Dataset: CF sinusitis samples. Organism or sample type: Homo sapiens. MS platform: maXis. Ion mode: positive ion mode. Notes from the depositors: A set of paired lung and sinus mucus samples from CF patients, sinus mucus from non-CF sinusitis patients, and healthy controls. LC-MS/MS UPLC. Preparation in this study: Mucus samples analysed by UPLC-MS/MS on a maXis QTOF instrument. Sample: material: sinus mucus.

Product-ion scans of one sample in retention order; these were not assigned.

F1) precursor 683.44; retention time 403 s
683.45   999 / 530.76   269 / 573.08   253 / 454.76   228 / 598.64   228 / 184.08   220 / 164.93   216 / 205.14   216 / 397.85   212 / 490.77   212 / 640.27   204 / 635.05   196 / 501.77   192 / 333.20   179

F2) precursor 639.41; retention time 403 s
639.42   999 / 415.44   268 / 103.07   246 / 205.10   232 / 264.27   232 / 546.30   210 / 639.30   210 / 410.80   206 / 456.82   206 / 639.48   206 / 440.09   203 / 450.78   199 / 550.80   199 / 564.44   199

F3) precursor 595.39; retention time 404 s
595.39   999 / 184.07   367 / 406.87   127 / 102.07   125 / 245.11   123 / 479.07   122 / 473.26   118 / 438.85   114 / 449.85   101 / 538.24   97 / 426.78   95 / 370.18   93 / 151.04   91 / 104.12   89

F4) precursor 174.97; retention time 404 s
156.96   999 / 122.95   973 / 158.97   931 / 138.95   897 / 162.98   598 / 174.98   546 / 149.79   521 / 101.95   487 / 145.95   427 / 115.06   393 / 124.97   376 / 150.96   376 / 134.94   307 / 160.10   307

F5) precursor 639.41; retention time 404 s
639.42   999 / 197.09   135 / 494.93   135 / 498.80   129 / 408.82   121 / 430.15   121 / 110.08   117 / 439.14   115 / 177.11   111 / 429.11   111 / 495.39   111 / 607.39   111 / 492.78   109 / 187.12   107

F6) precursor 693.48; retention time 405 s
693.48   999 / 415.28   461 / 371.23   386 / 576.25   379 / 449.25   373 / 602.77   373 / 365.31   367 / 621.74   360 / 516.76   354 / 536.92   348 / 560.74   348 / 177.11   341 / 574.80   335 / 272.91   329

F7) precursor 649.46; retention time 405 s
649.45   999 / 586.26   200 / 184.08   197 / 589.20   192 / 292.24   175 / 499.22   166 / 300.89   163 / 160.41   158 / 359.59   158 / 144.58   156 / 209.10   151 / 253.18   146 / 350.97   132 / 367.24   132

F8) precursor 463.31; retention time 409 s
463.31   999 / 291.90   104 / 243.11   90 / 395.83   90 / 439.19   79 / 341.16   78 / 191.09   76 / 446.85   76 / 162.94   75 / 357.39   75 / 463.25   74 / 372.88   72 / 328.89   71 / 353.03   71

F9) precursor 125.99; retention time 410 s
116.93   999 / 106.00   859

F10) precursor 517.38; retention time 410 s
517.37   999 / 243.94   108 / 441.14   107 / 291.13   102 / 394.97   99 / 188.92   93 / 419.19   89 / 475.79   89 / 356.09   86 / 517.56   86 / 283.47   83 / 480.30   83 / 515.44   83 / 145.02   80

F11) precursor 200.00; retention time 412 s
140.96   999 / 176.98   793 / 158.97   538 / 138.95   462 / 122.95   459 / 156.97   303 / 168.97   282 / 174.98   253 / 157.96   232 / 152.95   224 / 136.94   216 / 159.97   190 / 178.99   154 / 142.96   151

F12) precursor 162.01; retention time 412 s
135.11   999 / 124.97   975 / 132.94   565 / 146.08   565 / 145.09   524 / 130.94   508 / 133.99   491 / 116.94   475 / 115.97   459 / 97.07   450 / 119.09   434 / 149.12   434 / 152.95   434 / 104.01   418

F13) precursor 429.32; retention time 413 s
429.32   999 / 290.63   136 / 235.48   130 / 297.28   130 / 318.89   111 / 174.15   106 / 368.59   104 / 198.54   103 / 288.96   103 / 210.04   101 / 135.12   99 / 166.54   98 / 198.92   96 / 208.97   96

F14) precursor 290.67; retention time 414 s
157.54   999 / 192.96   466 / 166.55   463 / 104.11   365 / 255.00   320 / 125.00   306 / 262.10   279 / 111.51   261 / 251.91   247 / 129.52   240 / 158.04   240 / 200.91   240 / 238.92   240 / 252.95   226

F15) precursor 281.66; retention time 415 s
166.54   999 / 138.53   838 / 157.54   788 / 184.08   677 / 148.53   533 / 120.52   364 / 129.53   350 / 104.11   308 / 112.99   305 / 111.52   297 / 162.95   291 / 228.98   269 / 244.02   244 / 147.54   233

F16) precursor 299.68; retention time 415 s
157.54   999 / 184.07   679 / 166.54   569 / 138.53   530 / 129.52   493 / 148.53   390 / 240.04   250 / 104.11   248 / 212.92   240 / 109.10   221 / 111.51   204 / 112.99   201 / 157.60   196 / 139.03   182

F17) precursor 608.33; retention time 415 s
104.11   999 / 562.32   598 / 506.30   548 / 605.42   383 / 503.25   370 / 514.83   209 / 524.30   209 / 547.35   209 / 608.34   209 / 218.98   190 / 352.83   190 / 372.82   190 / 475.15   190 / 563.37   184

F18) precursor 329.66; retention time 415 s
157.54   999 / 166.54   264 / 192.96   200 / 296.06   198 / 184.07   176 / 260.94   146 / 185.01   144 / 272.65   144 / 279.88   144 / 158.04   140 / 260.91   134 / 290.67   134 / 248.98   130 / 138.53   128

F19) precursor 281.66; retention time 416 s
138.53   999 / 104.11   515 / 157.54   465 / 184.08   396 / 180.96   384 / 148.53   369 / 240.01   319 / 265.58   292 / 267.92   284 / 129.52   277 / 261.91   250 / 216.89   246 / 184.95   242 / 227.19   242

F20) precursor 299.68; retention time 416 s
166.54   999 / 157.54   844 / 230.93   679 / 279.90   523 / 184.07   481 / 219.44   422 / 109.10   411 / 136.93   406 / 192.96   385 / 148.53   379 / 222.49   358 / 247.12   358 / 158.04   347 / 234.41   342

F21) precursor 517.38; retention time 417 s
517.38   999 / 104.12   183 / 169.20   180 / 339.30   178 / 425.34   149 / 261.21   144 / 426.83   144 / 433.05   142 / 403.84   132 / 506.34   130 / 245.16   127 / 357.11   125 / 231.03   122 / 369.76   122

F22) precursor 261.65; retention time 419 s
236.95   999 / 134.99   373 / 148.08   373 / 212.92   362 / 237.95   356 / 223.18   335 / 208.09   330 / 220.94   330 / 175.94   313 / 198.94   308 / 201.93   308 / 233.96   308 / 226.91   297 / 196.93   292

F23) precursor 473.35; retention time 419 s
473.35   999 / 367.86   255 / 393.36   255 / 177.11   237 / 379.00   229 / 206.04   225 / 146.06   218 / 200.06   218 / 410.91   218 / 443.50   214 / 427.34   207 / 448.85   203 / 242.92   199 / 212.10   195

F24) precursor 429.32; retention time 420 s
429.32   999 / 311.29   175 / 282.86   101 / 346.86   101 / 321.38   100 / 210.02   98 / 261.91   98 / 325.94   98 / 294.91   97 / 379.16   97 / 290.19   95 / 393.52   95 / 423.19   92 / 225.22   91

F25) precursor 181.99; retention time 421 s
140.96   999 / 115.97   614 / 101.95   586 / 133.98   578 / 159.97   568 / 122.95   559 / 108.00   513 / 123.03   504 / 145.95   495 / 176.99   449 / 169.97   412 / 134.95   394 / 115.06   367 / 179.02   358

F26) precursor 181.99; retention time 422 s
134.94   999 / 140.96   999 / 158.97   849 / 116.94   804 / 106.97   734 / 138.97   654 / 107.09   521 / 133.98   513 / 154.47   504 / 145.98   477 / 118.93   451 / 156.96   416 / 138.95   354 / 152.96   354

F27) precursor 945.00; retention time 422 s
945.02   999 / 739.34   864 / 458.34   743 / 133.08   662 / 479.32   635 / 943.32   594 / 777.64   567 / 799.59   567 / 862.64   540 / 569.26   513 / 889.56   473 / 842.71   459 / 860.62   459 / 534.30   419

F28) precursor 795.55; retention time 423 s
795.56   999 / 656.37   510 / 612.78   420 / 616.42   393 / 644.75   386 / 613.80   372 / 184.08   358 / 701.66   338 / 618.81   317 / 640.21   310 / 497.21   296 / 714.70   289 / 792.54   269 / 684.18   262

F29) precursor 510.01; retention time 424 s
510.40   999 / 104.11   253 / 388.27   162 / 184.08   157 / 301.16   152 / 409.36   147 / 424.81   144 / 508.30   144 / 333.05   142 / 485.81   142 / 308.90   139 / 396.85   139 / 487.17   137 / 204.08   134

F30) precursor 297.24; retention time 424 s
107.08   999 / 158.93   666 / 274.89   649 / 117.00   616 / 136.93   583 / 192.95   575 / 138.09   524 / 184.07   516 / 157.90   508 / 248.95   508 / 232.94   483 / 61.10   475 / 217.06   458 / 229.93   458

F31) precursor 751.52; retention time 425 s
751.52   999 / 702.96   442 / 663.98   396 / 552.80   390 / 584.22   344 / 749.53   316 / 484.79   304 / 403.21   281 / 517.80   281 / 446.77   264 / 574.75   264 / 604.24   264 / 632.73   264 / 592.80   253

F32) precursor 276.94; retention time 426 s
129.53   999 / 104.11   907 / 231.89   588 / 192.96   579 / 261.91   579 / 130.03   571 / 191.94   571 / 207.00   571 / 230.98   563 / 185.07   555 / 198.97   546 / 194.94   521 / 208.94   521 / 99.99   504

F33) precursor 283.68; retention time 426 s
260.92   999 / 244.92   626 / 226.93   619 / 252.91   619 / 233.90   567 / 230.93   552 / 262.94   529 / 224.95   522 / 235.18   492 / 164.92   477 / 134.94   455 / 242.95   440 / 220.94   418 / 205.92   410

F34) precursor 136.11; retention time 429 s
121.09   999 / 120.09   819 / 106.06   540 / 134.10   540 / 119.08   516 / 136.12   508 / 116.93   467 / 122.09   344 / 104.05   311 / 106.53   188 / 121.17   172 / 99.06   131 / 80.88   49 / 133.30   49

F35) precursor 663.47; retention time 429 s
663.47   999 / 199.10   469 / 291.15   462 / 390.86   462 / 176.64   442 / 292.11   442 / 528.79   442 / 616.35   442 / 545.74   421 / 279.18   394 / 227.13   380 / 165.10   374 / 312.18   374 / 367.22   367

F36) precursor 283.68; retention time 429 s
262.93   999 / 174.90   366 / 181.08   330 / 278.96   330 / 192.96   324 / 242.93   324 / 260.91   319 / 216.64   309 / 280.94   309 / 212.92   293 / 224.94   293 / 270.92   293 / 233.36   288 / 244.42   283

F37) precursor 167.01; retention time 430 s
116.93   999 / 120.95   701 / 136.11   587 / 105.07   482 / 135.11   456 / 106.00   412 / 132.93   315 / 134.94   175 / 60.08   53

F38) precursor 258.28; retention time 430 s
218.94   999 / 236.95   843 / 252.95   813 / 200.93   673 / 216.93   578 / 198.92   482 / 232.45   397 / 235.95   371 / 234.95   331 / 191.94   326 / 230.93   326 / 144.95   316 / 130.08   286 / 199.94   281

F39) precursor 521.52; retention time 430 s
184.07   999 / 356.88   587 / 443.77   526 / 508.00   526 / 188.11   519 / 307.71   511 / 144.58   503 / 398.88   488 / 414.86   488 / 406.87   480 / 503.27   480 / 495.31   473 / 519.28   465 / 440.77   458

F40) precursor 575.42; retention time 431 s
575.42   999 / 382.84   107 / 370.87   98 / 193.77   92 / 435.84   82 / 188.92   81 / 466.78   76 / 383.32   73 / 549.34   73 / 460.83   72 / 236.65   68 / 450.85   64 / 438.82   62 / 322.28   61

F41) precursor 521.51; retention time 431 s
474.83   999 / 472.84   879 / 424.48   727 / 433.34   717 / 446.83   695 / 498.49   695 / 232.64   673 / 395.49   608 / 454.33   608 / 406.86   597 / 381.80   576 / 455.84   576 / 459.84   543 / 269.19   532

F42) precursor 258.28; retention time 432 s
236.95   999 / 200.93   618 / 235.53   367 / 164.93   345 / 172.97   309 / 251.08   309 / 129.54   291 / 182.94   291 / 203.93   287 / 212.93   287 / 249.94   278 / 216.93   273 / 173.93   269 / 230.45   269

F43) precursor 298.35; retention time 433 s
194.91   999 / 298.35   653 / 241.32   647 / 230.93   602 / 119.09   551 / 278.92   468 / 140.93   429 / 198.88   429 / 267.91   429 / 265.14   391 / 212.93   371 / 252.87   365 / 264.90   365 / 275.20   359

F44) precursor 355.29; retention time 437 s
355.29   999 / 211.11   336 / 281.89   314 / 249.94   275 / 266.95   266 / 293.50   266 / 194.91   262 / 326.22   244 / 295.90   240 / 274.91   236 / 292.93   236 / 198.08   231 / 279.86   231 / 111.06   227

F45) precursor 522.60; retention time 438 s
522.60   999 / 438.27   267 / 407.06   221 / 184.07   215 / 378.81   211 / 423.69   211 / 270.32   208 / 145.05   199 / 367.93   195 / 215.15   185 / 354.84   185 / 428.83   182 / 425.87   179 / 389.86   176

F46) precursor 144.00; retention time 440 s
121.97   999 / 115.97   450 / 133.98   404 / 106.96   397 / 138.95   390

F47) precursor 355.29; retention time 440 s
291.40   999 / 105.07   630 / 276.08   615 / 140.53   592 / 300.89   584 / 290.91   569 / 211.92   538 / 279.88   530 / 230.94   515 / 276.90   500 / 144.08   492 / 312.40   492 / 121.10   484 / 248.96   484

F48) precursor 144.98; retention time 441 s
131.96   999 / 106.01   842 / 142.99   592 / 103.96   527 / 122.02   500 / 128.97   453 / 116.95   444 / 124.02   444 / 123.97   361 / 105.74   342 / 123.87   296 / 133.96   287 / 121.97   278

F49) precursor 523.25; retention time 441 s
523.61   999 / 523.25   693 / 321.47   657 / 184.07   432 / 340.16   417 / 172.04   376 / 212.97   366 / 468.27   351 / 255.09   311 / 211.10   301 / 256.90   291 / 309.02   281 / 133.08   271 / 410.12   271

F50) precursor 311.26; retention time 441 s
163.39   999 / 138.53   631 / 311.36   590 / 299.90   565 / 135.04   516 / 155.00   508 / 270.92   508 / 165.06   500 / 196.92   500 / 179.00   467 / 232.96   467 / 98.98   450 / 162.78   442 / 214.92   410

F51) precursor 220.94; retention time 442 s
176.98   999 / 158.97   973 / 134.94   754 / 116.93   500 / 152.95   500 / 194.91   491 / 184.96   482 / 163.04   473 / 140.96   464 / 100.94   456 / 161.66   430 / 164.05   386 / 172.10   359 / 120.95   324

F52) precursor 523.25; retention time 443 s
523.60   999 / 107.98   507 / 271.33   507 / 341.27   500 / 300.90   478 / 242.92   449 / 331.18   449 / 272.09   427 / 386.85   420 / 188.09   405 / 207.06   405 / 166.59   398 / 408.05   398 / 248.94   391

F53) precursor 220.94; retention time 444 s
116.93   999 / 152.96   514 / 71.03   485 / 96.94   456 / 144.93   434 / 156.98   434 / 119.96   405 / 176.98   405 / 119.01   362 / 163.04   355 / 149.12   319 / 134.94   311 / 140.92   297 / 205.89   275

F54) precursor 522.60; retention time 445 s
522.61   999 / 522.35   314 / 388.87   246 / 184.08   227 / 312.33   164 / 317.20   162 / 133.10   154 / 477.38   152 / 360.84   147 / 406.85   145 / 251.18   140 / 393.91   140 / 415.48   138 / 337.85   135

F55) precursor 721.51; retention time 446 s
721.50   999 / 187.12   569 / 215.79   483 / 193.64   463 / 645.76   410 / 496.81   397 / 351.19   357 / 186.56   351 / 522.63   344 / 516.79   331 / 638.69   331 / 180.10   324 / 584.75   318 / 570.72   311

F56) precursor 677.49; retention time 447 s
677.48   999 / 108.06   173 / 173.10   163 / 531.35   154 / 301.19   149 / 606.78   144 / 404.86   140 / 222.12   130 / 325.22   130 / 184.08   121 / 299.08   121 / 386.32   121 / 584.71   116 / 185.10   111

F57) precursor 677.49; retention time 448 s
677.49   999 / 184.07   415 / 188.61   197 / 133.10   183 / 629.35   170 / 624.57   164 / 233.81   162 / 391.19   162 / 350.89   159 / 503.27   154 / 315.07   151 / 259.21   137 / 494.85   137 / 391.24   132

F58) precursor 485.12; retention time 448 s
485.11   999 / 322.89   697 / 428.88   613 / 356.90   588 / 310.41   571 / 331.22   571 / 419.18   546 / 163.16   504 / 302.89   487 / 368.89   479 / 162.94   462 / 370.87   462 / 342.85   437 / 199.06   411

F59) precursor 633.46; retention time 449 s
633.46   999 / 185.08   133 / 476.80   131 / 598.38   126 / 232.13   114 / 534.82   114 / 492.78   103 / 135.06   99 / 137.01   98 / 436.85   96 / 580.11   96 / 496.79   94 / 545.76   92 / 362.87   89

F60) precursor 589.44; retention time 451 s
589.43   999 / 430.27   74 / 417.24   69 / 512.83   68 / 503.11   67 / 393.89   66 / 292.90   65 / 322.87   65 / 395.12   64 / 523.15   64 / 386.87   63 / 446.84   61 / 398.84   60 / 585.90   60

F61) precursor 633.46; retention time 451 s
633.46   999 / 166.09   152 / 491.39   122 / 133.09   120 / 150.09   116 / 305.24   112 / 482.27   112 / 222.64   108 / 585.35   98 / 512.83   96 / 129.09   94 / 158.09   94 / 409.79   94 / 608.74   92

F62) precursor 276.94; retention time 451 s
212.02   999 / 222.94   779 / 212.92   755 / 263.15   617 / 177.42   528 / 262.15   528 / 151.96   512 / 239.94   512 / 152.96   479 / 193.95   479 / 230.93   447 / 261.93   430 / 178.90   414 / 123.11   406

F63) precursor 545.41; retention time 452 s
545.41   999 / 312.97   81 / 315.68   81 / 197.96   73 / 328.16   73 / 385.29   69 / 452.86   66 / 461.24   66 / 366.91   64 / 377.97   64 / 405.14   64 / 251.17   62 / 413.26   61 / 448.74   61

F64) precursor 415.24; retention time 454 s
313.20   999 / 295.20   976 / 331.22   508 / 296.20   342 / 332.22   234 / 397.91   205 / 357.92   196 / 266.18   184 / 394.28   184 / 333.03   181 / 364.74   181 / 295.90   172 / 301.08   172 / 333.23   172

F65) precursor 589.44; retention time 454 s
589.43   999 / 213.11   150 / 426.32   137 / 331.21   131 / 552.75   125 / 545.27   117 / 205.12   113 / 428.90   111 / 254.20   109 / 324.89   109 / 385.23   107 / 257.16   105 / 336.13   100 / 133.09   98

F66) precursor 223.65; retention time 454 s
131.00   999 / 149.01   643 / 112.99   431 / 140.96   401 / 157.02   288 / 101.95   284 / 176.98   257 / 123.12   242 / 132.99   238 / 184.96   238 / 169.95   235 / 175.00   235 / 181.98   231 / 192.97   227

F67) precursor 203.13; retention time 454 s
131.01   999 / 101.95   950 / 178.99   753 / 150.54   606 / 174.13   565 / 132.05   516 / 100.99   450 / 134.02   442 / 142.07   434 / 149.02   426 / 174.97   426 / 189.13   426 / 141.96   418 / 140.95   360

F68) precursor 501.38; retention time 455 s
501.38   999 / 390.85   40 / 321.06   38 / 171.10   38 / 168.06   37 / 123.04   34 / 227.61   34 / 322.87   34 / 392.33   34 / 140.07   33 / 432.81   32 / 475.22   32 / 343.11   31 / 387.80   30

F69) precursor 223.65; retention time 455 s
131.00   999 / 140.96   628 / 141.96   604 / 164.93   461 / 162.93   395 / 112.99   377 / 207.03   371 / 176.99   359 / 158.97   329 / 170.96   323 / 101.95   311 / 200.95   311 / 100.99   299 / 149.02   299

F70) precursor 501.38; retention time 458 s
501.38   999 / 458.32   174 / 47.02   151 / 501.45   151 / 388.85   130 / 410.28   120 / 248.93   108 / 360.86   108 / 431.37   108 / 228.96   105 / 358.84   105 / 406.86   101 / 355.32   99 / 216.89   97

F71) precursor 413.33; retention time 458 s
413.33   999 / 331.22   790 / 313.21   624 / 295.20   596 / 314.21   261 / 162.94   195 / 332.22   180 / 278.91   158 / 372.77   140 / 335.87   136 / 280.89   134 / 411.43   132 / 375.88   128 / 119.09   124

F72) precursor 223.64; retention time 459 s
131.00   999 / 98.98   463 / 149.01   379 / 176.98   326 / 158.97   253 / 112.99   196 / 167.08   178 / 141.03   171 / 156.99   166 / 179.00   150 / 123.12   146 / 161.96   146 / 181.98   135 / 109.11   130

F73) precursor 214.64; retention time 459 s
131.00   999 / 112.99   459 / 149.01   373 / 172.08   274 / 97.99   266 / 116.98   258 / 98.98   250 / 115.03   250 / 190.04   250 / 101.00   242 / 104.83   217 / 135.00   217 / 205.06   217 / 193.00   213

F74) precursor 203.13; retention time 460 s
131.00   999 / 112.99   845 / 149.01   828 / 98.98   224 / 142.97   203 / 162.98   203 / 144.00   192 / 148.12   182 / 162.13   182 / 123.11   178 / 166.42   171 / 154.99   164 / 100.99   150 / 136.94   150

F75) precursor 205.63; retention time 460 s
131.00   999 / 149.01   682 / 98.97   541 / 112.99   488 / 95.09   373 / 133.00   183 / 148.11   140 / 154.95   140 / 132.01   138 / 170.47   138 / 109.10   136 / 167.02   121 / 116.99   114 / 100.99   110

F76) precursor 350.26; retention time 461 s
313.21   999 / 223.05   990 / 112.03   825 / 131.00   691 / 331.22   640 / 295.20   531 / 231.15   525 / 314.21   266 / 313.28   261 / 224.06   251 / 231.65   220 / 296.20   208 / 149.01   166 / 240.15   144

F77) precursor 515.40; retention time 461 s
350.26   999 / 350.76   443 / 231.14   137 / 351.26   125 / 370.77   52 / 351.77   50 / 240.15   48 / 359.27   46 / 371.28   43 / 350.86   40 / 359.76   39 / 513.36   35 / 350.72   30 / 239.24   30

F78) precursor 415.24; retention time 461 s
313.21   999 / 295.20   554 / 331.22   553 / 413.33   376 / 314.22   200 / 296.20   130 / 112.99   116 / 107.01   102 / 367.20   85 / 294.25   81 / 132.02   75 / 332.22   73 / 201.09   69 / 387.28   67

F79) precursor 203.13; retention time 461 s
131.00   999 / 149.01   697 / 112.99   476 / 167.12   355 / 130.04   346 / 201.61   331 / 162.57   327 / 203.17   322 / 54.54   303 / 97.97   288 / 98.00   283 / 116.07   283 / 175.53   283 / 171.97   279

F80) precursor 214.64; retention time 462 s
131.00   999 / 112.99   955 / 117.07   622 / 139.01   614 / 193.96   614 / 175.98   561 / 201.95   526 / 181.06   517 / 172.08   508 / 182.94   508 / 121.07   500 / 173.46   491 / 192.99   482 / 123.11   464

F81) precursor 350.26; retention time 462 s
295.19   999 / 313.21   740 / 289.12   471 / 331.22   408 / 231.15   373 / 262.87   373 / 350.20   373 / 112.03   368 / 252.58   362 / 112.53   344 / 95.08   333 / 184.07   327 / 199.12   327 / 300.50   327

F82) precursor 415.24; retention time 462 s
295.20   999 / 331.22   649 / 413.33   599 / 313.21   566 / 314.22   195 / 371.90   193 / 129.52   183 / 196.11   181 / 162.95   159 / 332.22   155 / 293.44   152 / 221.60   145 / 119.08   143 / 368.19   143

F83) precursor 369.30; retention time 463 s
369.30   999 / 369.44   440 / 210.95   428 / 209.05   410 / 281.17   410 / 311.89   399 / 225.09   387 / 310.41   380 / 289.92   357 / 98.98   351 / 269.92   345 / 138.53   339 / 349.22   339 / 294.18   327

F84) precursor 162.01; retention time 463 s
115.97   999 / 134.11   888 / 145.08   874 / 148.12   818 / 104.01   763 / 147.09   763 / 133.98   749 / 140.03   708 / 106.06   694 / 135.10   680 / 101.95   638 / 149.13   638 / 134.94   569 / 120.08   555

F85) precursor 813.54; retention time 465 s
184.07   999 / 813.53   505 / 523.69   360 / 205.45   324 / 586.65   309 / 548.41   299 / 189.11   288 / 288.92   283 / 281.10   278 / 590.88   278 / 544.86   273 / 672.35   268 / 713.75   268 / 695.75   263

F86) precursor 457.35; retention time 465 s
457.35   999 / 313.21   211 / 106.03   149 / 313.99   147 / 274.62   138 / 339.86   136 / 169.10   134 / 295.66   134 / 386.18   134 / 339.57   125 / 359.25   125 / 418.87   125 / 284.97   120 / 295.21   120

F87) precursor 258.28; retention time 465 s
200.92   999 / 236.95   602 / 200.14   571 / 128.06   555 / 200.00   555 / 187.02   507 / 235.94   507 / 169.10   468 / 223.06   468 / 149.01   460 / 170.99   444 / 258.11   444 / 124.94   428 / 216.93   428

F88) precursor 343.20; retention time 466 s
343.20   999 / 183.04   273 / 184.04   269 / 271.89   243 / 215.92   232 / 263.11   232 / 221.05   229 / 95.09   221 / 327.89   221 / 193.05   217 / 240.53   217 / 273.15   217 / 144.99   214 / 159.05   214

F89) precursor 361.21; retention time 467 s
226.09   999 / 188.14   958 / 293.91   888 / 189.01   846 / 91.06   833 / 214.02   819 / 302.90   777 / 322.16   777 / 245.88   749 / 339.22   749 / 237.04   736 / 271.91   736 / 333.26   736 / 168.98   708

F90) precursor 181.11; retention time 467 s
176.98   999 / 105.07   397 / 134.94   373 / 119.07   283 / 169.10   283 / 167.05   271 / 169.02   271 / 119.01   259 / 170.97   259 / 91.06   247 / 122.95   235 / 171.04   235 / 177.99   205 / 136.94   180

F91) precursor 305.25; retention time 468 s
131.09   999 / 135.12   589 / 119.09   482 / 207.15   464 / 251.43   428 / 90.73   416 / 264.42   416 / 161.13   410 / 247.10   410 / 263.42   404 / 121.11   369 / 201.17   369 / 210.97   369 / 105.07   363
